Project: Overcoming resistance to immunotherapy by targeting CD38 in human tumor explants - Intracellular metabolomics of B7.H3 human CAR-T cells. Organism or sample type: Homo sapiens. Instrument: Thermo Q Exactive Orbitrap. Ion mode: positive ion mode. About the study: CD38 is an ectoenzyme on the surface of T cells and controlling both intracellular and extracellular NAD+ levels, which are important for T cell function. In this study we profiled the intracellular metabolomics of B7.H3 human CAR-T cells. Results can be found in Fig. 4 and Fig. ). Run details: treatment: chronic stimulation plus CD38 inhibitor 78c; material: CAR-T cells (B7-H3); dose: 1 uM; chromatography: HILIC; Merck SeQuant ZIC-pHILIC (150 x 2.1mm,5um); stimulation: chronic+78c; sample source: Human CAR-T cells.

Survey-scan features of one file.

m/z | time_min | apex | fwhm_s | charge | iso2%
137.079 | 7.59 | 2.6e5 | 13 | - | -
169.061 | 7.61 | 1.4e6 | 20 | 1 | -
144.096 | 7.61 | 8.7e5 | 15 | - | -
147.044 | 7.61 | 5.5e5 | 12 | - | -
229.155 | 7.61 | 5.1e5 | 14 | - | -
194.113 | 7.61 | 4.0e5 | 12 | - | -
301.032 | 7.61 | 3.7e5 | 19 | - | -
444.150 | 7.61 | 3.0e5 | 12 | - | -
186.088 | 7.61 | 2.9e5 | 24 | - | -
454.178 | 7.63 | 1.9e6 | 13 | 1 | -
197.045 | 7.63 | 4.6e5 | 21 | - | -
261.061 | 7.63 | 3.9e5 | 26 | - | -
155.071 | 7.63 | 2.3e5 | 12 | - | -
165.055 | 7.65 | 2.2e6 | 14 | 1 | -
173.082 | 7.65 | 9.6e5 | 15 | - | -
233.135 | 7.65 | 4.2e5 | 13 | - | -
286.062 | 7.65 | 3.3e5 | 20 | - | -
430.241 | 7.65 | 2.7e5 | 14 | - | -
170.093 | 7.67 | 2.0e6 | 16 | - | -
168.069 | 7.67 | 1.2e6 | 73 | - | -
230.066 | 7.67 | 1.1e6 | 16 | - | -
123.044 | 7.67 | 9.6e5 | 14 | - | -
172.061 | 7.67 | 8.1e5 | 24 | - | -
150.076 | 7.67 | 6.8e5 | 21 | - | -
129.092 | 7.67 | 5.3e5 | 13 | - | -
206.090 | 7.67 | 5.1e5 | 16 | - | -
319.064 | 7.67 | 4.8e5 | 22 | - | -
227.055 | 7.67 | 4.7e5 | 23 | - | -
192.101 | 7.67 | 4.5e5 | 8 | - | -
256.119 | 7.67 | 3.7e5 | 16 | - | -
287.135 | 7.67 | 3.6e5 | 27 | - | -
308.134 | 7.67 | 3.3e5 | 13 | - | -
250.119 | 7.67 | 2.9e5 | 14 | - | -
154.061 | 7.67 | 2.8e5 | 16 | - | -
198.076 | 7.67 | 2.6e5 | 35 | - | -
146.081 | 7.69 | 4.7e5 | 15 | - | -
366.140 | 7.69 | 4.5e5 | 22 | - | -
187.144 | 7.69 | 3.9e5 | 199 | - | -
301.053 | 7.69 | 3.4e5 | 20 | - | -
128.071 | 7.70 | 4.2e5 | 14 | - | -
344.134 | 7.72 | 4.1e5 | 19 | - | -
137.071 | 7.74 | 2.1e6 | 24 | - | -
206.103 | 7.74 | 4.8e5 | 17 | - | -
341.098 | 7.74 | 2.3e5 | 31 | - | -
240.098 | 7.76 | 3.2e5 | 52 | - | -
328.124 | 7.80 | 5.0e5 | 16 | - | -
377.119 | 7.80 | 4.1e5 | 16 | - | -
294.082 | 7.80 | 3.7e5 | 17 | - | -
386.119 | 7.80 | 2.3e5 | 24 | - | -
170.129 | 7.82 | 2.2e6 | 24 | - | -
233.113 | 7.82 | 1.2e6 | 33 | - | -
201.051 | 7.82 | 1.0e6 | 16 | - | -
152.048 | 7.82 | 8.5e5 | 239 | - | -
274.140 | 7.82 | 8.0e5 | 14 | - | -
308.088 | 7.82 | 5.5e5 | 13 | - | -
163.110 | 7.82 | 3.8e5 | 13 | - | -
153.114 | 7.82 | 3.7e5 | 17 | - | -
212.085 | 7.82 | 2.9e5 | 16 | - | -
290.269 | 7.82 | 2.7e5 | 157 | - | -
296.124 | 7.82 | 2.6e5 | 43 | - | -
90.092 | 7.82 | 2.5e5 | 55 | - | -
201.040 | 7.82 | 2.3e5 | 17 | - | -
302.087 | 7.82 | 2.3e5 | 34 | - | -
154.057 | 7.84 | 4.4e5 | 13 | - | -
231.061 | 7.86 | 5.3e5 | 20 | - | -
379.122 | 7.88 | 3.2e5 | 12 | - | -
324.093 | 7.88 | 3.1e5 | 19 | - | -
346.125 | 7.88 | 2.4e5 | 22 | - | -
144.982 | 7.90 | 2.3e6 | 115 | - | -
160.134 | 7.90 | 1.9e6 | 14 | 1 | -
257.027 | 7.90 | 9.3e5 | 14 | - | -
164.117 | 7.90 | 5.5e5 | 14 | - | -
209.060 | 7.90 | 3.9e5 | 13 | - | -
319.114 | 7.90 | 3.1e5 | 36 | - | -
111.092 | 7.90 | 3.0e5 | 30 | - | -
141.066 | 7.92 | 1.9e6 | 33 | 1 | -
172.116 | 7.92 | 6.3e5 | 221 | - | -
263.124 | 7.92 | 4.3e5 | 15 | - | -
200.103 | 7.92 | 4.1e5 | 33 | - | -
254.114 | 7.92 | 3.1e5 | 26 | - | -
162.104 | 7.92 | 2.4e5 | 17 | - | -
191.103 | 7.94 | 5.1e5 | 21 | - | -
251.988 | 7.94 | 5.1e5 | 29 | - | -
172.024 | 7.94 | 3.3e5 | 16 | - | -
136.062 | 7.94 | 2.8e5 | 58 | - | -
144.102 | 7.96 | 2.1e6 | 13 | - | -
261.121 | 7.96 | 5.2e5 | 58 | - | -
277.089 | 7.96 | 4.5e5 | 12 | - | -
306.082 | 7.96 | 2.9e5 | 20 | - | -
216.098 | 7.96 | 2.9e5 | 41 | - | -
197.975 | 7.96 | 2.5e5 | 26 | - | -
139.018 | 7.96 | 2.5e5 | 52 | - | -
276.091 | 7.98 | 8.4e5 | 22 | - | -
222.097 | 7.98 | 6.8e5 | 20 | - | -
449.040 | 7.98 | 4.3e5 | 24 | - | -
277.041 | 7.98 | 3.3e5 | 30 | - | -
390.104 | 7.98 | 3.2e5 | 34 | - | -
296.085 | 8.00 | 3.3e5 | 19 | - | -
274.091 | 8.00 | 2.8e5 | 17 | - | -
202.071 | 8.01 | 1.1e6 | 19 | - | -
231.117 | 8.01 | 7.3e5 | 20 | - | -
318.130 | 8.01 | 4.0e5 | 15 | - | -
240.108 | 8.01 | 3.3e5 | 9 | - | -
275.101 | 8.01 | 3.0e5 | 17 | - | -
329.062 | 8.03 | 1.7e6 | 10 | 1 | -
273.120 | 8.03 | 5.5e5 | 17 | 1 | -
186.040 | 8.05 | 2.5e5 | 17 | - | -
173.056 | 8.07 | 2.0e6 | 16 | 1 | -
351.044 | 8.07 | 6.3e5 | 10 | - | -
211.012 | 8.07 | 6.2e5 | 14 | - | -
207.098 | 8.07 | 4.6e5 | 14 | - | -
218.114 | 8.07 | 3.2e5 | 21 | - | -
188.053 | 8.07 | 2.6e5 | 12 | - | -
270.045 | 8.07 | 2.4e5 | 13 | - | -
292.114 | 8.09 | 8.6e5 | 14 | - | -
337.114 | 8.09 | 2.9e5 | 22 | - | -
276.119 | 8.11 | 8.8e5 | 13 | - | -
250.051 | 8.11 | 5.9e5 | 66 | - | -
148.097 | 8.11 | 3.8e5 | 15 | - | -
105.074 | 8.11 | 3.3e5 | 65 | - | -
213.124 | 8.11 | 3.1e5 | 23 | - | -
304.150 | 8.11 | 2.8e5 | 13 | - | -
236.064 | 8.11 | 2.7e5 | 12 | - | -
249.108 | 8.13 | 1.6e6 | 37 | 1 | -
190.051 | 8.13 | 4.0e5 | 60 | - | -
192.077 | 8.13 | 3.0e5 | 17 | - | -
276.066 | 8.13 | 2.6e5 | 7 | - | -
198.089 | 8.15 | 2.1e6 | 9 | - | -
123.041 | 8.15 | 6.6e5 | 67 | - | -
321.093 | 8.15 | 6.1e5 | 31 | - | -
235.081 | 8.15 | 3.9e5 | 57 | - | -
285.120 | 8.15 | 3.8e5 | 19 | - | -
950.824 | 8.19 | 4.1e5 | 8 | - | -
245.077 | 8.21 | 1.5e6 | 15 | 1 | -
376.135 | 8.21 | 6.8e5 | 29 | - | -
269.077 | 8.21 | 5.3e5 | 17 | - | -
351.083 | 8.21 | 4.2e5 | 23 | - | -
419.164 | 8.21 | 3.9e5 | 10 | - | -
267.109 | 8.21 | 3.4e5 | 12 | - | -
78.037 | 8.21 | 3.0e5 | 9 | - | -
171.070 | 8.21 | 2.9e5 | 9 | - | -
117.066 | 8.21 | 2.3e5 | 29 | - | -
171.064 | 8.23 | 1.8e6 | 10 | - | -
174.063 | 8.23 | 1.6e6 | 10 | - | -
106.086 | 8.23 | 1.4e6 | 19 | - | -
286.104 | 8.23 | 9.9e5 | 21 | - | -
149.027 | 8.23 | 8.9e5 | 10 | - | -
194.049 | 8.23 | 6.3e5 | 9 | - | -
158.093 | 8.23 | 5.7e5 | 15 | - | -
159.077 | 8.23 | 5.6e5 | 14 | - | -
212.104 | 8.23 | 5.2e5 | 14 | - | -
178.123 | 8.23 | 4.5e5 | 60 | - | -
179.082 | 8.23 | 4.2e5 | 22 | - | -
164.067 | 8.23 | 3.4e5 | 59 | - | -
173.067 | 8.23 | 3.0e5 | 9 | - | -
77.027 | 8.23 | 2.9e5 | 10 | - | -
174.071 | 8.23 | 2.5e5 | 10 | - | -
107.066 | 8.25 | 2.8e5 | 8 | - | -
163.072 | 8.27 | 8.3e5 | 14 | - | -
247.129 | 8.29 | 4.8e5 | 14 | - | -
307.040 | 8.29 | 4.6e5 | 7 | - | -
950.711 | 8.29 | 4.0e5 | 13 | 3 | -
144.066 | 8.29 | 3.5e5 | 17 | - | -
271.093 | 8.30 | 1.1e6 | 16 | 1 | -
158.056 | 8.30 | 7.3e5 | 14 | - | -
376.085 | 8.30 | 3.7e5 | 22 | - | -
291.119 | 8.30 | 2.4e5 | 43 | - | -
209.004 | 8.32 | 9.6e5 | 20 | - | -
121.040 | 8.32 | 4.1e5 | 10 | - | -
153.102 | 8.32 | 3.2e5 | 29 | - | -
169.061 | 8.34 | 1.2e6 | 12 | - | -
248.096 | 8.34 | 8.0e5 | 17 | - | -
235.093 | 8.34 | 6.2e5 | 14 | - | -
162.076 | 8.36 | 2.0e6 | 10 | 1 | -
134.081 | 8.36 | 9.9e5 | 12 | - | -
194.118 | 8.36 | 9.1e5 | 228 | - | -
279.059 | 8.36 | 5.4e5 | 9 | - | -
212.104 | 8.36 | 5.3e5 | 9 | - | -
181.084 | 8.36 | 4.6e5 | 9 | - | -
88.039 | 8.36 | 3.9e5 | 9 | - | -
151.050 | 8.36 | 3.9e5 | 12 | - | -
242.077 | 8.36 | 3.3e5 | 14 | - | -
951.155 | 8.36 | 2.7e5 | 12 | - | -
216.051 | 8.36 | 2.3e5 | 18 | - | -
244.092 | 8.38 | 1.4e6 | 15 | 1 | -
296.098 | 8.38 | 1.1e6 | 13 | - | -
211.019 | 8.38 | 7.0e5 | 13 | - | -
354.084 | 8.38 | 5.4e5 | 13 | - | -
160.061 | 8.38 | 5.1e5 | 12 | - | -
204.087 | 8.38 | 4.7e5 | 25 | - | -
260.077 | 8.38 | 4.2e5 | 44 | - | -
177.088 | 8.38 | 2.4e5 | 15 | - | -
354.120 | 8.38 | 2.4e5 | 5 | - | -
205.068 | 8.40 | 1.1e6 | 12 | - | -
247.058 | 8.40 | 1.0e6 | 8 | - | -
354.103 | 8.40 | 5.3e5 | 25 | - | -
295.114 | 8.40 | 5.3e5 | 37 | - | -
196.061 | 8.40 | 5.1e5 | 15 | - | -
324.110 | 8.40 | 3.9e5 | 7 | - | -
303.082 | 8.40 | 3.6e5 | 14 | - | -
